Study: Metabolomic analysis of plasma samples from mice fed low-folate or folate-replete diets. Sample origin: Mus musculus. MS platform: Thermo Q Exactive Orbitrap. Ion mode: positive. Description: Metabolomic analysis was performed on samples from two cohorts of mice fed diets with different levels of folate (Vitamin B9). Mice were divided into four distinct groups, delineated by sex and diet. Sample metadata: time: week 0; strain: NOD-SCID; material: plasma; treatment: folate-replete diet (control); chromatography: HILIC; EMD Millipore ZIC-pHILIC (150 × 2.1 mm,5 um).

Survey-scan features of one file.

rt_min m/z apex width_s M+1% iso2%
0.10 130.159 4.3e6 7 - -
0.18 149.023 1.9e6 6 - -
0.20 124.087 2.8e6 17 - -
0.20 85.076 2.4e6 5 - -
0.32 149.023 2.0e6 18 - -
0.42 171.113 2.8e6 15 - -
0.46 124.087 2.5e6 6 - -
0.50 146.980 1.2e6 30 - -
0.52 73.065 2.9e6 15 - -
0.56 124.087 2.5e6 7 - -
0.68 146.980 1.2e6 11 - -
0.70 149.023 2.1e6 11 - -
0.78 146.980 1.1e6 6 - -
0.80 95.060 9.7e5 15 - -
0.82 73.065 2.8e6 13 - -
0.90 149.023 2.0e6 7 - -
0.94 124.087 2.6e6 19 - -
0.94 85.076 9.9e5 8 - -
0.96 73.065 2.6e6 11 - -
1.11 95.060 9.9e5 5 - -
1.19 144.982 3.3e6 97 - -
1.19 146.980 1.4e6 46 - -
1.23 73.065 2.9e6 8 - -
1.23 149.023 2.0e6 16 - -
1.31 124.087 2.7e6 25 - -
1.35 171.113 3.1e6 60 - -
1.35 95.060 9.9e5 13 - -
1.39 149.023 2.0e6 7 - -
1.41 85.076 2.0e6 5 - -
1.49 84.284 1.3e6 4 - -
1.51 887.563 1.5e6 8 44 24
1.51 876.558 9.6e5 9 50 -
1.53 885.366 3.3e6 9 50 23
1.53 627.534 3.2e6 8 44 15
1.53 904.590 2.9e6 8 48 18
1.53 902.393 2.8e6 10 58 17
1.53 599.503 1.2e6 8 53 -
1.55 764.521 1.3e6 17 63 -
1.57 84.394 1.2e6 5 - -
1.59 89.618 5.3e6 17 - -
1.59 833.588 4.6e6 15 - -
1.59 86.951 4.0e6 5 - -
1.59 89.616 1.6e6 17 - -
1.59 90.066 1.4e6 7 - -
1.59 768.551 1.1e6 17 55 -
1.59 86.950 9.8e5 5 - -
1.60 806.568 1.1e8 17 50 28
1.60 782.568 8.5e7 18 49 -
1.60 780.552 1.5e7 17 51 -
1.60 84.396 6.4e6 13 - -
1.60 84.283 3.6e6 6 - -
1.60 757.556 3.4e6 17 - -
1.60 804.552 3.3e6 15 58 -
1.60 830.569 2.7e6 16 61 -
1.60 89.729 2.6e6 17 - -
1.60 87.063 1.9e6 17 - -
1.60 820.584 1.8e6 18 57 -
1.60 854.552 1.6e6 14 - -
1.60 768.588 1.5e6 14 52 -
1.60 766.573 1.3e6 15 54 -
1.62 834.600 3.1e7 18 53 21
1.62 796.583 1.5e6 22 58 -
1.62 92.732 1.4e6 15 - -
1.64 758.567 2.8e8 21 46 24
1.64 784.582 5.7e7 18 46 -
1.64 810.599 3.5e7 22 50 -
1.64 84.285 1.4e7 20 - -
1.64 832.584 8.5e6 16 - -
1.64 772.583 5.1e6 21 47 21
1.64 86.951 3.9e6 11 - -
1.64 125.000 2.9e6 10 - -
1.64 704.577 2.6e6 25 - -
1.64 744.553 2.4e6 20 50 -
1.64 732.553 2.4e6 22 - -
1.64 87.175 2.3e6 17 - -
1.64 792.588 1.6e6 16 55 -
1.64 90.066 1.6e6 14 - -
1.64 798.598 1.2e6 16 47 -
1.64 87.287 1.1e6 17 - -
1.64 185.077 1.1e6 33 - -
1.64 792.552 1.1e6 20 - -
1.64 815.632 1.0e6 21 - -
1.66 786.599 1.2e8 22 48 -
1.66 756.552 8.0e6 17 - -
1.66 87.399 5.7e6 22 - -
1.66 84.283 3.5e6 22 - -
1.66 87.511 2.7e6 21 - -
1.66 837.614 2.0e6 21 56 -
1.66 770.567 1.4e6 18 46 -
1.66 87.398 1.4e6 25 - -
1.66 746.567 1.2e6 15 35 -
1.68 800.614 1.7e6 23 - -
1.68 468.368 1.6e6 11 - -
1.68 486.379 1.4e6 13 35 -
1.68 794.603 1.3e6 16 - -
1.68 744.589 1.2e6 17 57 -
1.70 393.286 2.2e7 17 23 3
1.70 701.558 2.0e6 23 - -
1.70 84.508 1.9e6 14 - -
1.72 282.279 4.2e7 16 20 2
